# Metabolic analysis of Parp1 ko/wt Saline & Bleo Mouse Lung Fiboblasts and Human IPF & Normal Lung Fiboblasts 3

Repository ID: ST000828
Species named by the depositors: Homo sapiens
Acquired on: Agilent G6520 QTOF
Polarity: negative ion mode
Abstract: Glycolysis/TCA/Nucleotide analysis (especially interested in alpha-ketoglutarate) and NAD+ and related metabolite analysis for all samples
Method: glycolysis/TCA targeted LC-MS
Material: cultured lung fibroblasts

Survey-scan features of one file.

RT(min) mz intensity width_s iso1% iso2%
10.17 127.050 3.1e4 39 - -
10.17 203.020 5.7e3 41 - -
10.17 205.018 2.2e3 39 - -
10.18 147.065 3.0e3 41 - -
10.20 109.040 3.1e3 36 - -
10.20 218.994 2.0e3 39 - -
10.37 134.894 2.0e3 112 - -
10.40 249.034 3.5e3 21 - -
10.50 261.056 3.8e3 31 - -
10.61 247.040 1.4e4 29 15 46
10.63 217.013 3.7e3 14 - -
10.66 217.019 3.5e3 8 - -
10.70 959.975 2.0e3 72 21 -
10.70 304.098 1.9e3 15 - -
10.71 201.057 3.6e3 8 - -
10.71 309.082 3.2e3 12 26 -
10.71 270.974 2.2e3 13 - -
10.73 154.062 2.8e4 27 9 -
10.73 202.053 1.4e4 10 - -
10.73 216.066 5.0e3 11 - -
10.73 148.990 4.5e3 15 - -
10.73 223.014 3.3e3 15 - -
10.75 293.033 3.3e3 13 - -
10.75 277.073 2.1e3 7 - -
10.76 298.989 1.8e4 9 18 11
10.76 222.014 4.7e3 15 - -
10.80 115.021 3.3e3 14 - -
10.81 131.046 1.2e4 21 8 -
10.83 187.041 6.8e4 11 7 2
10.83 186.045 1.6e4 11 - -
10.83 113.035 2.5e3 21 - -
10.85 221.012 3.7e4 16 - -
10.85 214.048 3.2e4 28 - -
10.85 89.024 2.3e3 15 - -
10.85 171.026 2.1e3 18 - -
10.86 1010.025 4.0e4 14 25 4
10.88 215.045 3.0e3 18 - -
10.88 201.040 2.0e3 6 - -
10.91 524.298 8.8e3 16 29 11
10.93 249.033 3.0e3 19 - -
10.93 272.006 2.1e3 25 - -
11.00 137.035 3.7e3 13 - -
11.03 181.049 3.5e3 11 - -
11.05 190.071 5.2e3 14 11 -
11.05 160.061 4.4e3 13 - -
11.08 199.072 2.1e3 15 - -
11.13 189.039 3.6e3 12 - -
11.15 219.105 8.6e3 16 18 -
11.16 254.079 6.3e3 15 - -
11.16 322.076 2.5e3 16 24 -
11.16 256.076 2.4e3 15 - -
11.18 146.079 4.5e3 13 - -
11.20 218.103 7.7e4 17 - -
11.21 959.986 2.0e3 8 - -
11.33 128.035 1.5e5 16 6 1
11.35 185.994 2.5e3 17 - -
11.50 204.088 2.2e3 15 - -
11.51 301.055 3.1e3 14 18 -
11.55 185.022 6.2e3 15 - -
11.58 146.046 1.7e4 14 7 -
11.60 116.034 2.3e3 12 - -
11.63 249.032 2.3e3 15 - -
11.66 217.082 7.3e3 16 - -
11.66 192.034 4.0e3 15 - -
11.66 236.061 2.2e3 15 - -
11.68 249.035 2.2e3 22 - -
11.73 187.072 3.5e4 16 10 -
11.76 125.071 1.9e3 15 - -
11.81 173.056 6.6e3 17 - -
11.83 208.028 2.7e3 23 - -
11.95 135.029 5.5e3 21 - -
12.05 249.031 2.0e3 13 - -
12.15 256.234 2.0e3 9 - -
12.26 896.015 3.7e3 4 20 -
12.36 1040.037 5.8e4 4 29 -
12.36 261.060 3.8e3 6 - -
12.46 245.042 5.4e3 31 - -
12.51 256.236 2.0e3 25 - -
12.51 152.938 1.9e3 115 - -
12.51 92.927 1.9e3 123 - -
12.53 1041.040 1.7e4 6 17 -
12.53 261.061 3.9e3 4 - -
12.56 217.003 4.6e3 377 - -
12.56 173.103 3.6e3 55 - -
12.63 176.983 3.9e3 135 - -
12.70 195.050 2.1e4 41 - -
12.75 116.971 5.5e3 88 - -
12.75 142.020 3.6e3 85 - -
12.75 118.969 2.3e3 69 - -
12.76 223.019 4.2e3 65 - -
12.78 59.014 1.4e4 104 - -
12.78 261.060 5.4e3 5 - -
12.80 805.984 1.4e5 12 16 -
12.80 1040.038 1.1e5 8 26 6
12.80 997.012 2.4e4 8 17 3
12.80 120.038 1.5e4 8 - -
12.80 151.054 5.7e3 8 - -
12.80 305.021 5.1e3 39 11 -
12.80 1072.056 4.6e3 8 - -
12.80 387.023 2.9e3 31 - -
